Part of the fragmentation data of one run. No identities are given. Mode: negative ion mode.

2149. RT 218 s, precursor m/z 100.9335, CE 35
strong (>30%): 79.9406 75.6337 75.4984 70.8969 70.8218 52.7448 50.2334

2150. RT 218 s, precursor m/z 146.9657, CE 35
strong (>30%): 61.9878
medium (5-30%): 102.9480 102.9313 100.9326 100.9251

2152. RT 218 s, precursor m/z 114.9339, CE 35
strong (>30%): 114.9333 97.9307
medium (5-30%): 112.1633 107.8097 100.1886 61.3124 57.2618 52.0889

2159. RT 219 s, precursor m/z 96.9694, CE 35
strong (>30%): 78.9584
medium (5-30%): 96.9689 79.9567

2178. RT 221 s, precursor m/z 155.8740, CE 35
strong (>30%): 155.8730
medium (5-30%): 131.3706 96.4610 92.0241 83.2335 82.1333 64.2486 63.0962 54.2912
weak (<5%): 74.8215 51.4242 51.3936 50.3589

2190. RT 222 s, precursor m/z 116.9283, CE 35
strong (>30%): 116.9277 99.9251

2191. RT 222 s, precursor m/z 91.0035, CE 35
strong (>30%): 67.9466 67.0887 52.0425

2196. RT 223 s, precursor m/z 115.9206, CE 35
strong (>30%): 115.9199 99.9251
medium (5-30%): 98.0239

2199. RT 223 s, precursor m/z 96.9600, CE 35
strong (>30%): 96.9594 78.9584
medium (5-30%): 79.9567

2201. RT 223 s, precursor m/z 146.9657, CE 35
strong (>30%): 61.9878
medium (5-30%): 146.9646 102.9479 102.9311 65.9477

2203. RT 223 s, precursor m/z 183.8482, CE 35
strong (>30%): 183.8471 173.4647
medium (5-30%): 136.4342 132.7028 110.8038 109.2476 75.2723 51.0851

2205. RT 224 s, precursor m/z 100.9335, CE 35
strong (>30%): 94.3737 87.7063 85.8887 84.5368 80.7439 67.7984 52.9187 52.4090

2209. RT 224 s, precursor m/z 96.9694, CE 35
strong (>30%): 78.9584
medium (5-30%): 96.9689 79.9567

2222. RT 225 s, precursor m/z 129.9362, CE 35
strong (>30%): 88.0398 61.9878
medium (5-30%): 71.8931

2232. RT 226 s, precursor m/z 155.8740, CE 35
strong (>30%): 155.8730
medium (5-30%): 82.0654 75.3614 57.3972 53.6886

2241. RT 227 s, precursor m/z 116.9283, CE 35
strong (>30%): 116.9277 99.9250

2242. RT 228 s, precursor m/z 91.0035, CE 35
strong (>30%): 85.5734 78.9531 77.9183 71.4006 67.5935 62.3591

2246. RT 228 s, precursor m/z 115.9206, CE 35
strong (>30%): 115.9199 99.9251
medium (5-30%): 98.0239

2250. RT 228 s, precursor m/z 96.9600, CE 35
strong (>30%): 96.9594 78.9584
medium (5-30%): 79.9567

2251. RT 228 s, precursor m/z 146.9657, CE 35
strong (>30%): 61.9878
medium (5-30%): 132.0871 105.1390 102.9479 102.9311 102.8744 100.9247 89.0236 57.0487

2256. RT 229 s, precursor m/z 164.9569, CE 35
strong (>30%): 96.9689 96.9594 78.9584
medium (5-30%): 136.9316 120.9065 108.9365

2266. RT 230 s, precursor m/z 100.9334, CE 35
strong (>30%): 96.5447 93.1508 55.0434

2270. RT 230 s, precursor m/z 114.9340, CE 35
strong (>30%): 114.9333 97.9306
medium (5-30%): 60.3866
weak (<5%): 88.9225 69.1083 60.6062

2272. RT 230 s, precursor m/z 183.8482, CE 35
strong (>30%): 183.8472
medium (5-30%): 143.9948 50.9236

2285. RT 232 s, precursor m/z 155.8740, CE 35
strong (>30%): 155.8731
weak (<5%): 87.6617 86.3548 81.0564 69.9281

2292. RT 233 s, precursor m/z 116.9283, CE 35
strong (>30%): 116.9277 99.9251

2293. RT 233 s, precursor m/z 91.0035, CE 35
strong (>30%): 89.4465 74.3082 67.8016 61.2676 55.3782 51.9571 50.3250

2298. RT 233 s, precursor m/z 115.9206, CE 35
strong (>30%): 115.9199 99.9250
medium (5-30%): 98.0239

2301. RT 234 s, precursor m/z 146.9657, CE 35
strong (>30%): 61.9878
medium (5-30%): 102.9480 102.9312 89.0237 61.8902
weak (<5%): 85.0911 65.0557

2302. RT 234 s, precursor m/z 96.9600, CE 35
strong (>30%): 96.9594 78.9584
medium (5-30%): 79.9567

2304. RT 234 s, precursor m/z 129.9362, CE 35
strong (>30%): 88.0396 61.9878
medium (5-30%): 107.8786

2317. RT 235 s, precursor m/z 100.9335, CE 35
strong (>30%): 92.9873 67.2428 66.6196 65.0028 62.7514 56.6754 51.1774

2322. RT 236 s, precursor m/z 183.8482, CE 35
strong (>30%): 183.8467 181.2270 175.1966 175.0602 65.9134 57.9111 55.9952 52.9829

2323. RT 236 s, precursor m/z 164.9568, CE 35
strong (>30%): 96.9689 96.9594 78.9584
medium (5-30%): 136.9314 124.8427 120.9067 109.0109 56.9819

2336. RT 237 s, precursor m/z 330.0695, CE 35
strong (>30%): 61.9878
medium (5-30%): 267.0721 135.0303

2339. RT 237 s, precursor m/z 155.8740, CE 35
strong (>30%): 155.8733
medium (5-30%): 95.0817 93.8627 69.0237 68.9608 52.0727

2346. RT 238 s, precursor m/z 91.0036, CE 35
strong (>30%): 86.8444 75.8200 67.1797 63.3133 60.8294 53.2777

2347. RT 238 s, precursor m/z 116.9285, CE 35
strong (>30%): 116.9277 99.9251
weak (<5%): 73.0289

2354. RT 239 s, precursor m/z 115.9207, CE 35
strong (>30%): 115.9199 99.9251
weak (<5%): 98.0240

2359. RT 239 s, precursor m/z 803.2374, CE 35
strong (>30%): 267.0725
medium (5-30%): 135.0305

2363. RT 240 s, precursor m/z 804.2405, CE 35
strong (>30%): 268.0751 267.0724 135.0304
medium (5-30%): 136.0336

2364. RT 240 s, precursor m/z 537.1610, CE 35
strong (>30%): 269.0769 268.0756 267.0723 135.0304
medium (5-30%): 136.0336 136.0273

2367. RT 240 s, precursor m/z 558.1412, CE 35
strong (>30%): 558.1361 268.0757 267.0722 135.0303
medium (5-30%): 136.0336 136.0273

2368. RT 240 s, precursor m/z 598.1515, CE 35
strong (>30%): 330.0675 282.0830 267.0721 150.0412 61.9878
medium (5-30%): 284.0877 283.0865 269.0767 268.0759 151.0444 136.0336 135.0303

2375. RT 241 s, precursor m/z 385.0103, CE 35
strong (>30%): 116.9277
weak (<5%): 99.9251

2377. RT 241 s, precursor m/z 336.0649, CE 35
strong (>30%): 268.0758 136.0338 135.0303
medium (5-30%): 267.0720 243.8786 136.0275
weak (<5%): 261.8892

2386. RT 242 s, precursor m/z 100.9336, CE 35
strong (>30%): 60.7476 53.1812

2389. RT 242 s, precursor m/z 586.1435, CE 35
strong (>30%): 282.0828 150.0411
medium (5-30%): 318.0594 267.0721

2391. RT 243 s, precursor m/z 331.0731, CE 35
strong (>30%): 61.9878
medium (5-30%): 124.9768 96.9690 81.8949

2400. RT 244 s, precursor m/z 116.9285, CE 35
strong (>30%): 116.9277 99.9251
weak (<5%): 73.0289

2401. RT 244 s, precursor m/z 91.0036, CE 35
strong (>30%): 80.6474 79.4159 68.1682 63.3826 60.2386 58.2245 53.2289

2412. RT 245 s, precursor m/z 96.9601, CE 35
strong (>30%): 96.9594 78.9584
medium (5-30%): 79.9567

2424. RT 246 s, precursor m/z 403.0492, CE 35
strong (>30%): 267.0721 135.0303
medium (5-30%): 335.0590
weak (<5%): 356.9676

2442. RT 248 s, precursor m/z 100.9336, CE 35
strong (>30%): 86.4642 76.4118 72.4108 70.4245 69.5528 67.6433 65.4482 59.1571

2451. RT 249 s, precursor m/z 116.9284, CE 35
strong (>30%): 116.9277 99.9251

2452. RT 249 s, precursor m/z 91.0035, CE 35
strong (>30%): 53.0190 52.9664

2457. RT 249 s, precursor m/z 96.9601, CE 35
strong (>30%): 96.9594 78.9584
medium (5-30%): 79.9567

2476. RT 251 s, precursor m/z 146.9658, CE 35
strong (>30%): 61.9878
medium (5-30%): 146.9651 102.9480 102.9373 102.9312 100.9252 91.9809 89.0236

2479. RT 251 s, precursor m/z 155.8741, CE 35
strong (>30%): 155.8731
medium (5-30%): 135.6867 126.5730 85.9693

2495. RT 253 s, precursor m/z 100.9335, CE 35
strong (>30%): 75.3366 73.4364 64.5667 58.9136 53.4214

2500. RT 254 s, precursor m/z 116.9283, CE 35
strong (>30%): 116.9277 99.9251

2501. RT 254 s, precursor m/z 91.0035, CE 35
strong (>30%): 58.4608 57.2741

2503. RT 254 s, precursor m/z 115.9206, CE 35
strong (>30%): 115.9199 99.9251
medium (5-30%): 98.0239

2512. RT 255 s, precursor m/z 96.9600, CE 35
strong (>30%): 96.9594 78.9584
medium (5-30%): 79.9567

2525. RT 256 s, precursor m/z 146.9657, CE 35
strong (>30%): 61.9878
medium (5-30%): 146.9651 102.9480 102.9311 52.0274

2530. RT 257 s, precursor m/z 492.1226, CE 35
strong (>30%): 429.1240 150.0408 135.0303 61.9878
medium (5-30%): 413.1410 394.0717 363.2769 326.7600 293.0972 239.2216 228.1238 81.8832 67.9875

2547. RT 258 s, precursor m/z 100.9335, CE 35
strong (>30%): 97.1768 94.5682 91.0064 89.2538 88.1392 85.2190 83.8234 81.5883 72.4232 72.3602 68.9242 68.2359 67.7271 67.4295

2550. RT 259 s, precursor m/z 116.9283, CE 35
strong (>30%): 116.9277 99.9251

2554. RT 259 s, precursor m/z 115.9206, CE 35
strong (>30%): 115.9199 99.9251

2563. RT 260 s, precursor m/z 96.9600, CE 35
strong (>30%): 96.9594 78.9584
medium (5-30%): 79.9567

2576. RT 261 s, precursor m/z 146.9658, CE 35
strong (>30%): 61.9878
medium (5-30%): 146.9653 102.9480 102.9371 102.9312 100.9252 89.0237

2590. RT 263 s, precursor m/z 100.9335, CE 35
strong (>30%): 90.4078 90.0471 87.0449 76.6268 76.5732 76.5595 68.6907 59.4870

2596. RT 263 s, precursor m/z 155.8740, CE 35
strong (>30%): 155.8731
medium (5-30%): 90.0395 74.9417
weak (<5%): 69.0340

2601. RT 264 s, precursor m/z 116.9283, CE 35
strong (>30%): 116.9277 99.9251
medium (5-30%): 73.0289

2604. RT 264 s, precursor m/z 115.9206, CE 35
strong (>30%): 115.9200 99.9251
medium (5-30%): 83.0716 62.0264

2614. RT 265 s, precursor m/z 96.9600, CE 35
strong (>30%): 96.9594 78.9584
medium (5-30%): 79.9568

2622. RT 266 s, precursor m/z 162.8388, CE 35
strong (>30%): 162.8380
medium (5-30%): 140.0251 133.0509 121.8501 117.9319 97.0068 77.0023

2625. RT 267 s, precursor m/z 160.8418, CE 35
strong (>30%): 160.8411 116.9277
medium (5-30%): 142.9235 124.8993 109.9700 99.9249 77.0470 76.9312

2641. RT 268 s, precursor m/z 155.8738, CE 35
strong (>30%): 155.8730
medium (5-30%): 149.8745 114.9502 77.0128

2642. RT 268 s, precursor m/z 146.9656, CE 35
strong (>30%): 61.9878
medium (5-30%): 143.9709 135.1337 102.9480 102.9313

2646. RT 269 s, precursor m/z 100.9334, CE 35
strong (>30%): 86.0737 84.0467 75.9689 74.9572

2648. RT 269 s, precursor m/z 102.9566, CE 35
strong (>30%): 94.8678 53.4401

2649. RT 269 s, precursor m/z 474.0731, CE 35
strong (>30%): 265.0029 218.9977
medium (5-30%): 382.0597 369.7775 272.0874 241.7430 221.0129 175.0079 132.1743 126.9351 82.9458 62.9680

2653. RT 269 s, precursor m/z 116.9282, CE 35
strong (>30%): 116.9277 99.9251
medium (5-30%): 73.0288

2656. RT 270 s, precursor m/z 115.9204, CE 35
strong (>30%): 115.9199 99.9251
medium (5-30%): 98.0242

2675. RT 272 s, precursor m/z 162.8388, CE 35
strong (>30%): 162.8378
medium (5-30%): 87.9866 54.0068

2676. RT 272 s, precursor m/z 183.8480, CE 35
strong (>30%): 183.8469 173.4723 173.4636 56.1227
medium (5-30%): 168.5145 151.5861 139.5881 128.4186 97.4366 82.9229 79.1325 67.9157 62.1658 50.1754

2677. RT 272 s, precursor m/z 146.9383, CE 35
strong (>30%): 61.9878
medium (5-30%): 102.9479 102.9311 94.9460 89.0916 79.0031 59.9353

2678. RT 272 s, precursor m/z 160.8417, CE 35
strong (>30%): 160.8411 116.9278
medium (5-30%): 142.9238 132.9964 104.9855 99.9249 63.0169 52.9984
weak (<5%): 85.0284

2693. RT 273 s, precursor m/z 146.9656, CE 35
strong (>30%): 61.9878
medium (5-30%): 137.9308 137.1476 102.9481 102.9314 91.8672 89.0236 86.0827 76.9725

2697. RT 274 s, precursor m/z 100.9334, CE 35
strong (>30%): 95.6688 84.3076 73.4162 58.8070 58.1356 58.0874 52.6293 51.4310

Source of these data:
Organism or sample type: Homo sapiens
MS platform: Thermo Fusion Tribrid Orbitrap
Preparation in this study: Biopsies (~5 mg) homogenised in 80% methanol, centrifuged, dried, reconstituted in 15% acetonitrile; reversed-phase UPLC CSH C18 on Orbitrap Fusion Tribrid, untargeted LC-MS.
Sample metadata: clinical group: non-IBD control; treatment: none (non-IBD control); material: colon biopsy; sample source: Biopsy; factor: Control
Data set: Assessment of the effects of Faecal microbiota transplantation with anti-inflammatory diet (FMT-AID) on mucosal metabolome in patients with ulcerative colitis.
